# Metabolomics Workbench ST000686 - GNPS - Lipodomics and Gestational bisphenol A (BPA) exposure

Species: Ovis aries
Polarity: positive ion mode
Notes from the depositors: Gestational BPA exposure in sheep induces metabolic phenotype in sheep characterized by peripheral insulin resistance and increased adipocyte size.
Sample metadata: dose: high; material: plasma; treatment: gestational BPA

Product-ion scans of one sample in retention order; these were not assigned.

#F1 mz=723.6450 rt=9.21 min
> 59.063: 4
> 88.113: 1
> 123.111: 3
> 133.088: 1
> 209.116: 1
> 281.284: 4
> 360.352: 54
> 398.280: 5
> 399.267: 1
> 399.281: 1
> 495.264: 8
> 551.326: 4
> 607.397: 6
> 638.623: 2
> 640.631: 84
> 663.451: 26
> 663.642: 2
> 665.642: 14
> 674.654: 3
> 681.630: 10
> 705.693: 2
> 706.506: 3
> 706.678: 3
> 723.638: 100

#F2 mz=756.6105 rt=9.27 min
> 184.072: 1
> 337.242: 19
> 355.252: 7
> 373.265: 1
> 397.292: 2
> 415.303: 1
> 416.310: 1
> 636.540: 1
> 696.588: 38
> 714.598: 1
> 756.610: 100

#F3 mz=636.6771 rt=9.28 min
> 268.300: 46
> 282.315: 38
> 286.311: 10
> 296.331: 3
> 300.325: 7
> 354.372: 12
> 368.388: 17
> 576.586: 2
> 618.656: 100
> 619.635: 2
> 634.612: 3

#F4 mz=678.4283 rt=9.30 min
> 337.241: 1
> 360.353: 2
> 361.357: 6
> 362.359: 7
> 363.362: 3
> 641.634: 6
> 642.636: 8
> 643.639: 100
> 660.667: 3
> 661.453: 1
> 661.648: 3
> 678.434: 1

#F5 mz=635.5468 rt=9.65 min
> 267.191: 16
> 575.515: 1
> 575.570: 3
> 575.775: 1
> 585.598: 1
> 603.608: 1
> 617.616: 2
> 618.432: 2
> 618.621: 1
> 633.543: 1
> 635.538: 100

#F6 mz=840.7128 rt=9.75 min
> 95.084: 1
> 184.073: 2
> 239.237: 1
> 267.208: 1
> 313.271: 2
> 495.444: 2
> 519.444: 5
> 521.460: 3
> 545.466: 1
> 547.479: 1
> 567.448: 4
> 571.476: 1
> 573.495: 5
> 575.510: 1
> 597.491: 4
> 599.500: 3
> 625.528: 2
> 723.499: 1
> 723.526: 1
> 745.504: 1
> 762.744: 2
> 763.487: 1
> 763.511: 6
> 775.542: 6
> 780.521: 1
> 780.539: 1
> 781.550: 1
> 781.596: 1
> 781.625: 2
> 782.573: 5
> 793.557: 5
> 805.598: 1
> 823.682: 3
> 826.771: 4
> 838.017: 1
> 840.714: 100

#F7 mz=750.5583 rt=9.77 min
> 88.113: 12
> 184.072: 1
> 462.298: 1
> 463.291: 1
> 481.301: 1
> 607.401: 1
> 631.529: 1
> 636.737: 1
> 649.548: 2
> 663.460: 1
> 690.778: 1
> 703.537: 2
> 715.580: 1
> 715.729: 1
> 732.853: 1
> 733.584: 5
> 733.655: 1
> 733.749: 1
> 748.121: 1
> 750.560: 100

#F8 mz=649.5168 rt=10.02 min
> 129.069: 1
> 135.115: 1
> 151.147: 1
> 247.239: 1
> 339.288: 1
> 367.330: 2
> 562.401: 4
> 649.519: 100

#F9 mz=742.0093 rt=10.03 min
> 184.071: 1
> 576.847: 1
> 577.850: 21
> 659.933: 13
> 739.654: 4
> 742.009: 100

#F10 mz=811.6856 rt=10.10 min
> 184.072: 11
> 185.075: 1
> 511.470: 1
> 529.425: 1
> 538.489: 1
> 552.500: 1
> 555.438: 1
> 577.520: 1
> 599.500: 1
> 628.536: 3
> 752.535: 2
> 809.049: 1
> 811.680: 100

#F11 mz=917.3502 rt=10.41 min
> 610.878: 1
> 610.913: 2
> 611.882: 21
> 612.887: 100
> 613.893: 74
> 614.522: 1
> 614.896: 15
> 914.388: 3
> 917.348: 92

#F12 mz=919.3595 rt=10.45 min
> 611.885: 1
> 612.889: 5
> 613.894: 43
> 614.897: 61
> 615.901: 7
> 916.392: 1
> 919.352: 100

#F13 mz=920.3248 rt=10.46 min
> 612.889: 4
> 613.895: 34
> 614.899: 85
> 615.902: 100
> 616.903: 5
> 631.852: 3
> 632.858: 4
> 917.331: 5

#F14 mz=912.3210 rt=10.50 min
> 203.178: 2
> 269.227: 3
> 287.237: 5
> 327.289: 3
> 339.288: 3
> 351.226: 1
> 565.519: 8
> 589.524: 3
> 591.535: 40
> 593.550: 6
> 603.532: 3
> 606.843: 2
> 607.854: 21
> 608.862: 22
> 609.868: 24
> 610.875: 15
> 611.504: 5
> 611.879: 9
> 612.887: 5
> 613.520: 9
> 613.890: 3
> 625.519: 12
> 627.539: 4
> 632.635: 1
> 639.535: 2
> 719.575: 3
> 894.866: 2
> 895.775: 13
> 912.317: 100

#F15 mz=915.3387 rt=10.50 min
> 593.549: 1
> 594.554: 2
> 600.507: 1
> 602.520: 1
> 609.867: 3
> 610.874: 33
> 611.880: 36
> 612.885: 22
> 613.892: 8
> 614.899: 1
> 615.535: 1
> 616.540: 1
> 618.555: 1
> 898.800: 1
> 912.384: 1
> 915.337: 100

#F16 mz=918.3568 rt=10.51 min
> 612.886: 9
> 613.893: 82
> 614.897: 9
> 900.877: 1
> 918.355: 100

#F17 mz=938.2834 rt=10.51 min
> 269.224: 2
> 313.251: 3
> 591.533: 18
> 593.551: 10
> 612.885: 2
> 613.892: 21
> 614.897: 3
> 617.549: 12
> 619.565: 7
> 623.505: 4
> 625.517: 4
> 628.912: 2
> 637.524: 2
> 639.540: 16
> 641.549: 2
> 651.537: 14
> 653.548: 4
> 665.555: 2
> 856.744: 4
> 918.281: 4
> 918.763: 6
> 920.875: 2
> 921.793: 15
> 935.363: 2
> 938.281: 100

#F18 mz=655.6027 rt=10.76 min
> 147.115: 1
> 161.130: 2
> 175.148: 1
> 233.226: 1
> 243.210: 1
> 287.255: 22
> 369.352: 10
> 370.355: 6
> 653.486: 1
> 655.600: 100

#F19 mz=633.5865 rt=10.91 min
> 95.086: 1
> 135.116: 1
> 247.241: 1
> 252.267: 1
> 253.273: 1
> 264.268: 11
> 265.272: 10
> 282.279: 2
> 283.284: 2
> 369.392: 1
> 603.628: 1
> 615.629: 3
> 633.584: 100

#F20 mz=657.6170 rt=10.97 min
> 121.101: 1
> 135.116: 1
> 147.116: 1
> 149.130: 1
> 161.131: 1
> 175.147: 1
> 203.179: 1
> 243.210: 1
> 259.241: 1
> 287.274: 1
> 289.271: 18
> 369.350: 11
> 370.355: 1
> 657.616: 100

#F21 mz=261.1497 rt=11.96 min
> 98.975: 100
> 99.978: 24
> 116.987: 5
> 140.001: 31
> 140.960: 7
> 140.981: 4
> 141.004: 24
> 141.041: 3
> 158.996: 10
> 159.032: 33
> 159.907: 5
> 159.997: 5
> 160.034: 21
> 177.042: 7
> 178.048: 4
> 178.959: 6
> 200.057: 3
> 200.926: 6
> 201.004: 4
> 201.021: 7
> 201.061: 15
> 203.052: 4
> 242.973: 32
> 243.211: 3

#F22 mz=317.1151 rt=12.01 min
> 80.948: 2
> 82.944: 1
> 88.114: 2
> 98.975: 2
> 102.126: 1
> 128.951: 2
> 174.014: 1
> 197.049: 1
> 214.951: 1
> 256.881: 3
> 256.963: 29
> 257.002: 2
> 257.076: 1
> 257.112: 1
> 258.251: 1
> 258.996: 1
> 274.974: 4
> 298.895: 1
> 299.163: 4
> 299.194: 1
> 317.115: 100
